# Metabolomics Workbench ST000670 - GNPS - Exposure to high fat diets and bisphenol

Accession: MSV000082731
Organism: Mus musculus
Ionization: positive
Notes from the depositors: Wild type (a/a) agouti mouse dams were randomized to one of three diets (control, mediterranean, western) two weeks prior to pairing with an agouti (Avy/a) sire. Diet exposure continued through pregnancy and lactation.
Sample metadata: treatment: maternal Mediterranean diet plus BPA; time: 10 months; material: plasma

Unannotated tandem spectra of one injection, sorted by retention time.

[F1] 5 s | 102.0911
60.0422: 999
60.0788: 271

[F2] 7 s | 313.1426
91.0545: 490
149.0221: 999
167.0390: 32
177.0408: 43
195.0197: 55
205.0820: 315
254.1432: 40
289.9504: 30
313.1425: 160

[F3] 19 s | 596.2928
155.0600: 234
173.0698: 448
217.0934: 597
235.1021: 58
261.1163: 33
323.1516: 42
327.1252: 50
345.1312: 206
389.1567: 391
433.1792: 744
451.1886: 216
543.2101: 31
561.2198: 999
579.2276: 360

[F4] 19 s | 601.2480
155.0692: 144
173.0796: 227
217.1055: 295
261.1368: 42
323.1735: 58
327.1435: 48
345.1506: 169
389.1812: 288
390.1773: 60
433.2062: 621
451.2175: 150
561.2533: 715
579.2593: 248
596.2895: 999
601.2422: 483

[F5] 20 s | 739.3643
155.0686: 437
173.0800: 408
217.1060: 845
261.1345: 143
327.1431: 107
338.0506: 176
340.0478: 181
345.1543: 227
366.0841: 122
389.1789: 498
433.2047: 999
477.2324: 233
561.2513: 242
605.2784: 363
631.3116: 433
649.3062: 657
693.3310: 392
739.3625: 585

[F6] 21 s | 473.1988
112.8948: 161
114.8916: 31
136.9401: 102
150.9772: 27
166.9505: 47
203.0519: 28
204.1218: 247
210.8718: 24
218.9446: 25
234.9133: 18
276.8993: 17
292.8759: 327
308.8513: 19
308.9114: 24
316.9217: 53
374.8632: 18
412.9610: 31
473.2002: 999

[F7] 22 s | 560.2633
112.8950: 88
136.9407: 84
270.8284: 51
276.9032: 102
292.8746: 173
294.8726: 51
316.9206: 50
395.2558: 50
413.2659: 76
440.9101: 87
484.2500: 58
502.2567: 100
520.2657: 110
533.1985: 217
538.2314: 95
538.2725: 275
538.8891: 124
560.2604: 999

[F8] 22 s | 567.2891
112.8965: 88
114.8918: 54
136.9391: 121
138.9380: 60
218.9436: 69
222.9889: 85
234.9155: 78
270.8284: 60
276.9044: 86
292.8776: 155
294.8735: 111
300.9466: 47
302.9443: 46
456.8746: 44
458.8917: 45
520.2714: 55
538.2760: 100
560.2593: 999

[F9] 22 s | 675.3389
112.8948: 267
136.9390: 338
218.9426: 277
222.9866: 326
234.9177: 225
268.8282: 250
270.8282: 218
276.9040: 219
292.8761: 520
294.8736: 375
308.8479: 217
316.9210: 350
330.9607: 216
560.2588: 999
567.1947: 727
576.9626: 244
577.2337: 735
593.2132: 636

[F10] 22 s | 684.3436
112.8948: 282
136.9384: 504
218.9409: 251
234.9156: 383
270.8267: 262
276.9009: 192
292.8747: 999
294.8721: 463
308.8481: 715
316.9203: 342
332.8897: 332
488.8299: 842
577.2414: 377
586.8047: 996
593.2127: 589
675.2229: 438
675.3036: 292
684.3461: 259

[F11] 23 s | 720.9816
136.9393: 304
218.9415: 247
278.8988: 415
292.8747: 662
294.8725: 999
300.9452: 285
316.9190: 276
442.9039: 244
458.8785: 518
474.8554: 205
524.7399: 285
540.7126: 337
540.8829: 612
556.8564: 582
622.7151: 373
622.8837: 354
638.8577: 218
689.2661: 706

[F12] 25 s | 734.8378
136.9380: 285
218.9422: 340
234.9167: 323
292.8751: 868
300.9451: 262
316.9193: 628
318.9186: 396
456.8811: 412
472.8567: 254
496.8973: 295
498.8975: 372
538.8799: 272
554.8564: 638
570.8324: 259
596.8723: 533
636.8561: 365
694.8528: 424
734.8345: 999

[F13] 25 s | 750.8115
136.9395: 208
218.9420: 145
234.9154: 195
292.8758: 999
300.9460: 183
316.9197: 479
332.8911: 147
398.9201: 140
456.8811: 258
472.8539: 584
488.8299: 236
496.9005: 224
554.8589: 487
570.8311: 597
652.8343: 418
734.8373: 342
735.3138: 456
750.8099: 800

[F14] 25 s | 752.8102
234.9161: 208
292.8753: 790
294.8731: 607
316.9182: 457
392.9093: 181
456.8758: 219
472.8545: 445
474.8506: 351
488.8276: 175
554.8595: 365
556.8548: 263
570.8315: 434
572.8297: 497
652.8365: 290
654.8417: 385
750.8104: 552
751.2734: 482
752.8087: 999

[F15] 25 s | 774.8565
136.9392: 135
218.9420: 184
234.9170: 203
294.8718: 102
300.9457: 156
316.9190: 670
332.8939: 165
398.9231: 184
414.8980: 229
480.9258: 235
496.8998: 531
512.8742: 102
578.9036: 470
594.8763: 652
610.8522: 112
676.8806: 349
752.8083: 118
774.8549: 999

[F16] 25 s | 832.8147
218.9429: 439
234.9166: 320
292.8764: 399
300.9463: 381
316.9196: 999
332.8936: 253
398.9236: 311
414.8978: 223
480.9273: 380
496.8991: 692
554.8578: 260
578.9029: 559
594.8762: 613
652.8412: 266
676.8801: 344
734.8366: 300
774.8552: 772
832.8103: 957

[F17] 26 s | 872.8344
218.9428: 186
234.9154: 197
292.8747: 208
300.9443: 160
316.9191: 495
332.8956: 261
414.8951: 225
480.9237: 259
496.9015: 496
512.8691: 197
554.8570: 156
578.9009: 496
594.8747: 705
676.8829: 350
734.8356: 157
774.8538: 554
832.8109: 373
872.8340: 999

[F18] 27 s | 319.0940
94.9295: 71
136.9397: 361
138.9377: 446
160.9023: 21
176.8784: 14
176.9301: 30
218.9430: 253
220.9409: 156
234.9159: 120
236.9144: 80
256.9861: 27
274.9083: 69
316.9179: 118
317.0437: 14
317.0843: 21
317.1333: 36
319.0937: 999

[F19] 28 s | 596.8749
160.8985: 241
176.8748: 435
218.9428: 284
300.9387: 435
316.9204: 342
317.0734: 171
416.9042: 196
438.8511: 261
455.1876: 205
471.1554: 842
485.2084: 176
536.8376: 223
563.2429: 999
578.8515: 193
578.9046: 193
579.2208: 539
579.2958: 154
579.3445: 889

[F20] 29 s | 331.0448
136.9380: 25
166.9493: 32
171.0414: 19
181.0626: 19
199.0735: 25
217.0834: 25
218.0258: 25
225.0544: 85
243.0631: 182
249.0884: 26
261.0751: 49
269.0443: 75
277.0823: 378
277.1159: 44
277.1643: 38
287.0545: 296
305.0658: 219
331.0434: 999

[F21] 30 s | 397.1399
176.8773: 60
223.0207: 62
289.0897: 70
315.0646: 92
334.2626: 50
341.2073: 38
344.2610: 160
355.2637: 178
369.1630: 79
373.1205: 120
373.1437: 40
373.2214: 53
373.2619: 146
387.1241: 41
387.1409: 95
387.1772: 999
387.2383: 305
397.1387: 810

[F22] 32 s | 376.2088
135.0779: 77
160.9861: 30
191.1050: 101
198.0196: 34
209.1193: 89
212.0346: 52
276.0555: 34
285.9974: 34
302.0294: 344
320.0399: 52
328.0088: 43
344.0758: 41
346.0193: 999
376.2141: 218

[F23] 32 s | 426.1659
213.1633: 31
337.2532: 43
355.2635: 999
373.2737: 546
391.2838: 65
409.1618: 273

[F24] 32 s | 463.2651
119.0892: 30
120.0906: 15
281.1418: 27
347.1628: 18
362.9622: 16
406.9825: 34
415.2097: 375
417.2122: 31
418.2195: 39
431.1851: 12
432.1953: 20
432.2350: 37
432.2738: 12
445.0561: 16
445.2346: 313
445.2701: 12
445.3000: 56
463.2661: 999

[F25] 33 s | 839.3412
425.1367: 306
453.1671: 999
839.3402: 121

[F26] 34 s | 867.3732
451.7224: 34
453.1665: 999
454.0598: 105
454.2449: 50
454.3813: 61
454.4111: 62
454.5564: 156
454.7224: 109
454.8814: 76
455.0580: 58
867.3694: 176

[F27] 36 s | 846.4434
119.0852: 122
135.0799: 44
281.1385: 106
415.2105: 999
432.2372: 400
846.4418: 217

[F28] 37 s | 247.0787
65.0399: 109
65.0454: 18
67.0625: 18
91.0574: 477
97.0698: 22
104.9885: 23
109.0590: 71
109.0652: 24
119.0600: 99
155.0172: 442
230.1451: 103
247.0783: 999

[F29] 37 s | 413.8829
119.0844: 122
155.0149: 154
209.0838: 143
247.0789: 999
307.1339: 174
397.1785: 49

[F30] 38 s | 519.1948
415.2124: 35
437.1934: 999
459.1726: 41
514.1783: 39
514.3190: 141
516.3336: 431
519.1974: 160
